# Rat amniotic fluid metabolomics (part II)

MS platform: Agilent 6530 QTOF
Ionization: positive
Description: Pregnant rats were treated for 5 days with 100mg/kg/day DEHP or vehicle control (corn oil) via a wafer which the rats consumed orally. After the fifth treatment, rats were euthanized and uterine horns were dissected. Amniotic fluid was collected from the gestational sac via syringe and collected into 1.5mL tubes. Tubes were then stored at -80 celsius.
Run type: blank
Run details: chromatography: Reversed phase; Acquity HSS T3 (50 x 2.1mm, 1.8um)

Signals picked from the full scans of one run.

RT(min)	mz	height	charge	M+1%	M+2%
3.45	181.072	1.8e5	1	9	1
3.47	355.701	4.1e4	2	40	-
3.53	231.170	5.7e4	1	13	-
3.57	205.098	3.0e6	1	15	31
3.57	188.071	1.4e6	-	-	-
3.57	189.070	5.5e5	1	11	1
3.57	409.188	9.2e4	1	25	58
3.57	227.079	8.7e4	-	-	-
3.57	207.217	5.9e4	-	-	-
3.76	157.083	1.6e5	1	8	-
3.86	220.120	2.8e5	1	12	-
3.86	399.236	2.9e4	1	18	3
3.90	207.110	7.4e4	1	12	-
4.10	247.145	1.8e5	1	15	2
4.10	269.127	4.9e4	1	17	-
4.21	181.073	3.3e5	1	9	1
4.26	172.134	5.9e4	1	11	1
4.31	210.044	3.0e4	-	-	-
4.33	157.084	5.5e4	-	-	-
4.41	181.072	5.0e4	-	-	-
4.46	136.074	2.4e5	1	7	-
4.46	114.092	1.4e5	1	10	-
4.46	249.158	3.0e4	1	15	2
4.56	246.171	6.2e4	1	11	2
4.57	261.145	8.9e4	1	12	-
4.70	210.044	3.0e4	-	-	-
4.78	351.525	2.5e5	3	54	-
4.78	202.048	1.0e5	1	11	1
4.78	526.783	1.0e5	2	56	-
4.78	180.066	1.0e5	1	12	-
4.78	105.034	4.1e4	1	8	-
4.78	364.174	3.4e4	3	57	-
4.83	261.131	3.0e4	1	12	3
4.90	275.497	4.3e4	3	49	-
4.91	228.064	3.2e4	1	23	3
4.95	379.220	3.5e4	2	40	-
4.96	84.960	4.2e4	-	-	-
4.96	358.210	3.0e4	2	37	-
5.06	125.987	1.3e5	-	-	-
5.22	263.127	3.0e4	-	-	-
5.24	244.674	2.5e5	2	27	-
5.24	288.213	3.5e4	1	15	3
5.25	488.327	3.1e4	1	25	5
5.29	121.051	1.2e6	1	7	-
5.29	139.062	1.1e6	1	7	1
5.36	268.004	3.5e4	1	13	6
5.71	448.734	7.6e4	2	48	-
5.81	387.202	3.1e4	2	46	-
5.87	195.089	8.5e5	1	9	1
6.01	305.159	6.0e4	1	13	3
6.32	160.134	4.7e4	1	10	-
6.38	510.305	1.4e5	1	27	5
6.43	299.173	1.6e5	2	32	-
6.50	276.042	5.7e4	1	12	6
6.51	254.061	3.7e4	1	12	5
6.57	334.691	3.9e5	2	35	-
6.61	757.399	2.9e4	1	41	13
6.62	379.204	1.9e5	2	42	-
6.62	197.115	7.6e4	1	10	1
6.63	371.680	1.4e5	2	43	-
6.63	245.186	7.3e4	1	14	2
7.03	349.184	1.4e5	1	16	3
7.04	352.865	6.0e4	3	60	-
7.13	256.016	3.8e4	1	13	67
7.60	359.527	3.0e4	3	61	-
7.93	256.110	4.2e4	1	15	31
7.94	279.171	6.8e4	1	17	3
7.95	393.211	1.8e5	1	18	3
7.95	371.228	2.9e4	1	21	-
8.17	354.195	1.7e5	3	62	-
8.17	530.788	1.1e5	2	64	-
8.17	348.192	3.6e4	3	65	-
8.17	541.778	3.5e4	2	60	-
8.35	549.788	1.2e6	2	63	-
8.35	550.490	4.2e4	-	-	-
8.35	560.778	3.8e4	2	65	-
8.36	379.510	9.0e4	3	59	-
8.36	366.862	5.6e4	3	57	-
8.40	176.071	4.2e4	1	14	2
8.49	234.079	3.9e4	2	28	-
8.51	329.140	4.9e5	1	20	3
8.51	311.129	2.1e5	1	20	4
8.51	715.273	1.7e5	1	42	12
8.51	285.149	1.3e5	1	19	3
8.51	369.132	1.1e5	1	21	4
8.51	712.263	9.7e4	2	91	-
8.51	267.139	8.0e4	1	20	3
8.51	539.193	7.2e4	2	63	-
8.52	283.134	2.2e5	1	19	-
8.52	366.123	7.0e4	2	44	-
8.52	343.155	3.9e4	1	26	5
8.52	239.143	3.4e4	1	20	-
8.52	386.636	3.0e4	2	47	-
8.52	364.177	2.9e4	1	24	-
8.53	182.565	7.6e4	-	-	-
8.61	421.893	4.2e4	3	68	-
8.75	437.237	1.8e5	1	19	4
8.75	415.255	2.9e4	1	21	5
8.93	331.155	4.3e4	1	21	4
8.93	303.160	3.0e4	1	23	4
